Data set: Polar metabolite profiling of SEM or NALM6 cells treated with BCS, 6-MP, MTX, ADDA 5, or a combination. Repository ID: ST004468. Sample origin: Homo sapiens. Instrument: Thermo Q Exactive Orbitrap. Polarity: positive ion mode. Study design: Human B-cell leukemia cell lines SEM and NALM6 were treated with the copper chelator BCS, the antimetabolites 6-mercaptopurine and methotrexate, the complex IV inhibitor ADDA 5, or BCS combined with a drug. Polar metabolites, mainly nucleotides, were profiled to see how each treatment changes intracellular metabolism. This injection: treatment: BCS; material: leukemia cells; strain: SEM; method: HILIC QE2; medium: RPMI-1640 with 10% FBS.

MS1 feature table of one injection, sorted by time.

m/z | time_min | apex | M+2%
129.066 | 1.99 | 4.8e5 | -
145.097 | 1.99 | 4.7e5 | -
236.114 | 1.99 | 4.7e5 | -
213.098 | 1.99 | 4.7e5 | -
211.119 | 1.99 | 4.5e5 | -
103.050 | 1.99 | 4.4e5 | -
130.061 | 1.99 | 4.1e5 | -
210.099 | 1.99 | 4.0e5 | -
127.106 | 1.99 | 3.9e5 | -
207.124 | 1.99 | 3.8e5 | -
127.050 | 1.99 | 3.7e5 | -
222.098 | 1.99 | 3.4e5 | -
181.072 | 1.99 | 3.4e5 | -
157.072 | 1.99 | 3.0e5 | -
223.119 | 1.99 | 2.7e5 | -
232.119 | 1.99 | 2.4e5 | -
139.050 | 1.99 | 2.0e5 | -
166.117 | 1.99 | 1.9e5 | -
315.122 | 2.01 | 7.7e5 | -
332.149 | 2.01 | 6.0e5 | -
269.138 | 2.01 | 3.0e5 | -
115.087 | 2.04 | 1.6e6 | -
309.226 | 2.04 | 3.9e5 | -
84.044 | 2.04 | 3.6e5 | -
80.049 | 2.04 | 3.0e5 | -
332.069 | 2.04 | 2.7e5 | -
135.080 | 2.04 | 2.2e5 | -
522.355 | 2.06 | 9.6e5 | -
118.065 | 2.06 | 7.7e5 | -
544.340 | 2.06 | 5.0e5 | -
254.211 | 2.06 | 4.7e5 | -
378.987 | 2.06 | 3.9e5 | -
192.138 | 2.06 | 3.9e5 | -
193.159 | 2.06 | 2.4e5 | -
771.567 | 2.06 | 2.2e5 | -
167.107 | 2.06 | 2.2e5 | -
731.604 | 2.06 | 2.1e5 | -
163.133 | 2.09 | 4.3e5 | -
217.107 | 2.09 | 2.9e5 | -
91.054 | 2.09 | 2.5e5 | -
101.060 | 2.09 | 1.8e5 | -
170.096 | 2.09 | 1.4e5 | -
114.037 | 2.11 | 7.2e5 | -
380.163 | 2.11 | 3.4e5 | -
136.112 | 2.11 | 2.8e5 | -
84.285 | 2.11 | 2.8e5 | -
358.367 | 2.11 | 2.7e5 | -
195.138 | 2.11 | 2.4e5 | -
242.175 | 2.11 | 2.3e5 | -
295.211 | 2.11 | 2.0e5 | -
251.185 | 2.14 | 1.2e6 | -
403.124 | 2.14 | 7.2e5 | -
237.169 | 2.14 | 5.6e5 | -
357.087 | 2.14 | 4.6e5 | -
216.196 | 2.14 | 4.2e5 | -
318.054 | 2.14 | 4.1e5 | -
209.154 | 2.14 | 3.9e5 | -
250.062 | 2.14 | 3.6e5 | -
476.306 | 2.14 | 3.5e5 | -
214.180 | 2.14 | 3.1e5 | -
473.083 | 2.14 | 2.7e5 | -
209.092 | 2.14 | 2.6e5 | -
356.014 | 2.14 | 2.4e5 | -
494.323 | 2.14 | 2.1e5 | -
309.126 | 2.16 | 5.5e5 | -
124.112 | 2.16 | 1.7e5 | -
198.185 | 2.19 | 1.5e6 | -
180.175 | 2.19 | 1.4e6 | -
380.036 | 2.19 | 1.4e6 | -
470.068 | 2.19 | 1.0e6 | -
208.169 | 2.19 | 5.2e5 | -
163.148 | 2.19 | 4.8e5 | -
181.159 | 2.19 | 3.7e5 | -
378.075 | 2.19 | 3.5e5 | -
432.279 | 2.19 | 3.1e5 | -
227.164 | 2.19 | 2.0e5 | -
180.102 | 2.21 | 2.9e5 | -
229.199 | 2.21 | 2.2e5 | -
266.172 | 2.21 | 1.8e5 | -
243.206 | 2.21 | 1.4e5 | -
193.143 | 2.24 | 6.2e5 | -
343.295 | 2.24 | 4.4e5 | -
154.990 | 2.24 | 4.0e5 | -
388.253 | 2.24 | 3.8e5 | -
236.047 | 2.24 | 3.5e5 | -
252.097 | 2.24 | 2.9e5 | -
183.102 | 2.24 | 2.8e5 | -
232.108 | 2.24 | 2.5e5 | -
395.995 | 2.24 | 1.8e5 | -
249.134 | 2.26 | 1.5e6 | -
269.099 | 2.26 | 9.0e5 | -
344.227 | 2.26 | 6.6e5 | -
330.054 | 2.26 | 6.3e5 | -
280.136 | 2.26 | 5.9e5 | -
156.138 | 2.26 | 4.8e5 | -
248.102 | 2.26 | 4.2e5 | -
184.169 | 2.26 | 3.5e5 | -
795.570 | 2.26 | 2.4e5 | -
117.091 | 2.26 | 2.3e5 | -
147.092 | 2.26 | 2.1e5 | -
130.159 | 2.26 | 2.1e5 | -
172.133 | 2.26 | 2.1e5 | -
193.061 | 2.26 | 1.8e5 | -
377.166 | 2.26 | 1.7e5 | -
230.175 | 2.28 | 9.3e5 | -
166.159 | 2.28 | 4.0e5 | -
300.201 | 2.31 | 1.2e6 | -
222.031 | 2.33 | 1.4e6 | -
283.175 | 2.33 | 1.1e6 | -
99.068 | 2.33 | 4.0e5 | -
427.095 | 2.33 | 3.4e5 | -
98.074 | 2.33 | 2.9e5 | -
86.073 | 2.33 | 2.7e5 | -
110.060 | 2.33 | 2.0e5 | -
150.128 | 2.33 | 1.9e5 | -
220.071 | 2.36 | 1.6e6 | -
151.087 | 2.36 | 1.5e6 | -
445.051 | 2.36 | 1.5e6 | -
338.097 | 2.36 | 1.3e6 | -
250.118 | 2.36 | 9.8e5 | -
529.048 | 2.36 | 9.1e5 | -
198.149 | 2.36 | 8.1e5 | -
178.097 | 2.36 | 7.7e5 | -
261.086 | 2.36 | 7.3e5 | -
405.139 | 2.36 | 6.7e5 | -
164.082 | 2.36 | 6.2e5 | -
256.175 | 2.36 | 6.0e5 | -
120.067 | 2.36 | 5.8e5 | -
87.399 | 2.36 | 5.1e5 | -
447.096 | 2.36 | 4.9e5 | -
343.113 | 2.36 | 4.5e5 | -
196.097 | 2.36 | 4.2e5 | -
216.123 | 2.36 | 3.9e5 | -
269.076 | 2.36 | 3.2e5 | -
506.086 | 2.36 | 2.9e5 | -
243.099 | 2.36 | 2.7e5 | -
269.113 | 2.36 | 2.5e5 | -
435.150 | 2.36 | 2.5e5 | -
219.057 | 2.36 | 2.4e5 | -
124.050 | 2.38 | 9.0e5 | -
398.047 | 2.38 | 7.3e5 | -
119.060 | 2.38 | 5.5e5 | -
341.097 | 2.38 | 5.3e5 | -
266.113 | 2.38 | 5.2e5 | -
437.075 | 2.38 | 3.8e5 | -
180.077 | 2.38 | 3.8e5 | -
131.060 | 2.38 | 3.4e5 | -
176.082 | 2.38 | 3.3e5 | -
196.108 | 2.38 | 2.8e5 | -
82.048 | 2.38 | 2.4e5 | -
253.104 | 2.38 | 2.2e5 | -
125.093 | 2.41 | 2.5e5 | -
211.119 | 2.41 | 2.2e5 | -
88.021 | 2.41 | 1.8e5 | -
124.073 | 2.43 | 2.8e5 | -
154.050 | 2.43 | 1.6e5 | -
166.061 | 2.43 | 1.3e5 | -
72.068 | 2.46 | 6.2e5 | -
212.150 | 2.46 | 2.0e5 | -
118.086 | 2.48 | 1.6e6 | -
752.555 | 2.48 | 1.6e6 | -
836.612 | 2.48 | 1.5e6 | -
150.074 | 2.48 | 1.5e6 | -
834.598 | 2.48 | 1.5e6 | -
718.572 | 2.48 | 1.4e6 | -
124.082 | 2.48 | 1.4e6 | -
832.582 | 2.48 | 1.3e6 | -
190.097 | 2.48 | 1.3e6 | -
774.597 | 2.48 | 1.2e6 | -
84.509 | 2.48 | 1.2e6 | -
114.091 | 2.48 | 1.1e6 | -
772.581 | 2.48 | 1.1e6 | -
744.552 | 2.48 | 1.1e6 | -
806.567 | 2.48 | 1.0e6 | -
766.534 | 2.48 | 9.5e5 | -
766.571 | 2.48 | 9.4e5 | -
838.626 | 2.48 | 9.4e5 | -
744.588 | 2.48 | 9.2e5 | -
814.628 | 2.48 | 8.9e5 | -
554.106 | 2.48 | 8.1e5 | -
730.537 | 2.48 | 7.7e5 | -
412.129 | 2.48 | 7.2e5 | -
221.092 | 2.48 | 7.2e5 | -
135.055 | 2.48 | 7.0e5 | -
241.081 | 2.48 | 6.8e5 | -
431.036 | 2.48 | 6.8e5 | -
89.071 | 2.48 | 6.7e5 | -
340.113 | 2.48 | 5.9e5 | -
171.113 | 2.48 | 5.9e5 | -
99.068 | 2.48 | 5.7e5 | -
404.075 | 2.48 | 5.2e5 | -
96.068 | 2.48 | 4.9e5 | -
295.092 | 2.48 | 4.8e5 | -
208.108 | 2.48 | 4.8e5 | -
780.587 | 2.48 | 4.7e5 | -
249.086 | 2.48 | 4.5e5 | -
213.087 | 2.48 | 4.2e5 | -
138.079 | 2.48 | 3.7e5 | -
80.049 | 2.48 | 3.2e5 | -
193.078 | 2.48 | 3.1e5 | -
108.068 | 2.48 | 3.0e5 | -
257.076 | 2.48 | 2.7e5 | -
152.016 | 2.48 | 2.2e5 | -
82.065 | 2.48 | 2.2e5 | -
217.108 | 2.48 | 2.1e5 | -
109.063 | 2.48 | 1.7e5 | -
88.095 | 2.48 | 1.7e5 | -
283.030 | 2.48 | 1.6e5 | -
168.078 | 2.51 | 8.3e5 | -
341.140 | 2.51 | 7.1e5 | -
226.082 | 2.51 | 2.7e5 | -
152.034 | 2.51 | 1.3e5 | -
115.050 | 2.53 | 1.6e6 | -
116.082 | 2.53 | 7.6e5 | -
102.074 | 2.53 | 7.2e5 | -
98.068 | 2.53 | 3.9e5 | -
196.119 | 2.56 | 1.6e6 | -
195.135 | 2.56 | 2.2e5 | -
179.064 | 2.58 | 2.0e5 | -
162.090 | 2.58 | 1.3e5 | -
99.092 | 2.65 | 1.5e6 | -
141.085 | 2.65 | 7.8e5 | -
180.124 | 2.65 | 7.3e5 | -
206.140 | 2.65 | 6.3e5 | -
105.045 | 2.65 | 3.6e5 | -
160.108 | 2.65 | 3.6e5 | -
166.117 | 2.65 | 3.1e5 | -
224.150 | 2.65 | 2.9e5 | -
196.156 | 2.65 | 2.4e5 | -
173.103 | 2.65 | 2.2e5 | -
207.135 | 2.65 | 2.1e5 | -
154.134 | 2.65 | 2.0e5 | -
135.080 | 2.65 | 2.0e5 | -
201.087 | 2.65 | 1.9e5 | -
279.097 | 2.68 | 1.7e6 | -
746.604 | 2.68 | 1.5e6 | -
812.611 | 2.68 | 1.4e6 | -
794.603 | 2.68 | 1.3e6 | -
718.572 | 2.68 | 9.9e5 | -
752.556 | 2.68 | 8.7e5 | -
706.536 | 2.68 | 8.5e5 | -
836.613 | 2.68 | 8.1e5 | -
774.597 | 2.68 | 7.7e5 | -
790.620 | 2.68 | 7.2e5 | -
834.599 | 2.68 | 7.1e5 | -
747.571 | 2.68 | 6.9e5 | -
431.036 | 2.68 | 6.8e5 | -
388.056 | 2.68 | 5.9e5 | -
337.102 | 2.68 | 5.7e5 | -
769.554 | 2.68 | 5.6e5 | -
766.572 | 2.68 | 5.3e5 | -
432.085 | 2.68 | 5.2e5 | -
229.070 | 2.68 | 4.8e5 | -
814.629 | 2.68 | 4.6e5 | -
295.092 | 2.68 | 3.8e5 | -
460.080 | 2.68 | 3.6e5 | -
85.079 | 2.68 | 3.5e5 | -
338.097 | 2.68 | 2.9e5 | -
141.102 | 2.68 | 2.4e5 | -
208.016 | 2.68 | 2.3e5 | -
138.091 | 2.68 | 2.1e5 | -
187.119 | 2.68 | 2.1e5 | -
124.093 | 2.70 | 9.8e5 | -
130.086 | 2.70 | 4.0e5 | -
168.123 | 2.70 | 3.8e5 | -
199.083 | 2.70 | 3.6e5 | -
212.114 | 2.70 | 3.4e5 | -
89.060 | 2.70 | 3.4e5 | -
157.108 | 2.70 | 3.2e5 | -
197.140 | 2.70 | 2.7e5 | -
259.130 | 2.70 | 2.7e5 | -
253.140 | 2.70 | 1.5e5 | -
152.082 | 2.73 | 1.7e6 | -
114.066 | 2.73 | 1.5e6 | -
190.109 | 2.73 | 1.5e6 | -
183.088 | 2.73 | 1.3e6 | -
150.102 | 2.73 | 1.3e6 | -
197.103 | 2.73 | 1.2e6 | -
170.092 | 2.73 | 1.2e6 | -
193.108 | 2.73 | 1.2e6 | -
177.113 | 2.73 | 1.1e6 | -
176.093 | 2.73 | 1.1e6 | -
194.104 | 2.73 | 1.0e6 | -
195.088 | 2.73 | 1.0e6 | -
142.061 | 2.73 | 9.8e5 | -
141.077 | 2.73 | 9.7e5 | -
164.082 | 2.73 | 9.6e5 | -
123.066 | 2.73 | 9.6e5 | -
168.113 | 2.73 | 9.2e5 | -
206.103 | 2.73 | 8.9e5 | -
182.092 | 2.73 | 8.6e5 | -
209.103 | 2.73 | 8.6e5 | -
140.118 | 2.73 | 8.5e5 | -
134.071 | 2.73 | 8.5e5 | -
131.081 | 2.73 | 8.3e5 | -
175.098 | 2.73 | 7.9e5 | -
185.103 | 2.73 | 7.6e5 | -
211.119 | 2.73 | 7.5e5 | -
184.108 | 2.73 | 7.5e5 | -
224.114 | 2.73 | 7.4e5 | -
114.102 | 2.73 | 7.3e5 | -
127.050 | 2.73 | 7.1e5 | -
136.051 | 2.73 | 7.0e5 | -
188.093 | 2.73 | 6.7e5 | -
177.077 | 2.73 | 6.6e5 | -
222.135 | 2.73 | 6.6e5 | -
218.103 | 2.73 | 6.5e5 | -
150.066 | 2.73 | 6.4e5 | -
152.118 | 2.73 | 6.4e5 | -
191.093 | 2.73 | 6.3e5 | -
129.066 | 2.73 | 6.3e5 | -
135.066 | 2.73 | 6.1e5 | -
205.108 | 2.73 | 6.0e5 | -
223.119 | 2.73 | 5.9e5 | -
210.135 | 2.73 | 5.7e5 | -
169.072 | 2.73 | 5.6e5 | -
222.098 | 2.73 | 5.3e5 | -
207.124 | 2.73 | 5.2e5 | -
207.087 | 2.73 | 5.1e5 | -
210.098 | 2.73 | 5.1e5 | -
154.061 | 2.73 | 5.0e5 | -
181.072 | 2.73 | 5.0e5 | -
213.098 | 2.73 | 4.9e5 | -
236.114 | 2.73 | 4.9e5 | -
179.129 | 2.73 | 4.9e5 | -
232.119 | 2.73 | 4.8e5 | -
171.088 | 2.73 | 4.6e5 | -
172.072 | 2.73 | 4.6e5 | -
194.092 | 2.73 | 4.5e5 | -
221.103 | 2.73 | 4.5e5 | -
139.061 | 2.73 | 4.5e5 | -
211.082 | 2.73 | 4.3e5 | -
182.104 | 2.73 | 4.3e5 | -
234.098 | 2.73 | 4.2e5 | -
172.108 | 2.73 | 4.2e5 | -
225.098 | 2.73 | 4.0e5 | -
143.093 | 2.73 | 4.0e5 | -
127.098 | 2.73 | 3.9e5 | -
234.134 | 2.73 | 3.9e5 | -
226.130 | 2.73 | 3.9e5 | -
238.129 | 2.73 | 3.8e5 | -
245.114 | 2.73 | 3.5e5 | -
146.092 | 2.73 | 3.5e5 | -
263.124 | 2.73 | 3.5e5 | -
198.087 | 2.73 | 3.2e5 | -
251.125 | 2.73 | 3.2e5 | -
157.072 | 2.73 | 3.1e5 | -
221.114 | 2.73 | 3.1e5 | -
240.109 | 2.73 | 3.0e5 | -
239.114 | 2.73 | 3.0e5 | -
160.072 | 2.73 | 3.0e5 | -
201.098 | 2.73 | 3.0e5 | -
133.061 | 2.73 | 2.9e5 | -
193.072 | 2.73 | 2.7e5 | -
230.103 | 2.73 | 2.6e5 | -
205.119 | 2.73 | 2.6e5 | -
179.112 | 2.73 | 2.5e5 | -
174.088 | 2.73 | 2.5e5 | -
245.150 | 2.73 | 2.4e5 | -
240.145 | 2.73 | 2.2e5 | -
287.124 | 2.73 | 2.2e5 | -
224.103 | 2.73 | 2.1e5 | -
203.112 | 2.73 | 1.9e5 | -
215.114 | 2.73 | 1.8e5 | -
112.050 | 2.75 | 1.7e6 | -
99.079 | 2.75 | 1.5e6 | -
84.056 | 2.75 | 9.5e5 | -
90.055 | 2.75 | 6.2e5 | -
98.047 | 2.75 | 5.6e5 | -
169.145 | 2.75 | 5.0e5 | -
155.129 | 2.75 | 5.0e5 | -
99.068 | 2.75 | 4.8e5 | -
86.073 | 2.75 | 3.7e5 | -
143.101 | 2.75 | 3.6e5 | -
815.632 | 2.75 | 3.3e5 | -
84.064 | 2.75 | 3.1e5 | -
280.100 | 2.75 | 3.0e5 | -
173.082 | 2.75 | 1.8e5 | -
170.045 | 2.78 | 1.3e6 | -
226.180 | 2.78 | 1.3e6 | -
188.055 | 2.78 | 9.5e5 | -
186.076 | 2.78 | 7.9e5 | -
225.087 | 2.78 | 7.4e5 | -
283.092 | 2.78 | 6.4e5 | -
250.118 | 2.78 | 6.0e5 | -
347.080 | 2.78 | 4.5e5 | -
278.113 | 2.78 | 3.5e5 | -
104.070 | 2.78 | 3.5e5 | -
110.024 | 2.78 | 2.6e5 | -
554.106 | 2.80 | 1.6e6 | -
809.586 | 2.80 | 1.5e6 | -
704.577 | 2.80 | 1.5e6 | -
746.567 | 2.80 | 1.4e6 | -
768.550 | 2.80 | 1.3e6 | -
768.587 | 2.80 | 1.2e6 | -
796.618 | 2.80 | 1.2e6 | -
785.585 | 2.80 | 7.1e5 | -
744.552 | 2.80 | 6.2e5 | -
772.618 | 2.80 | 5.8e5 | -
744.588 | 2.80 | 5.6e5 | -
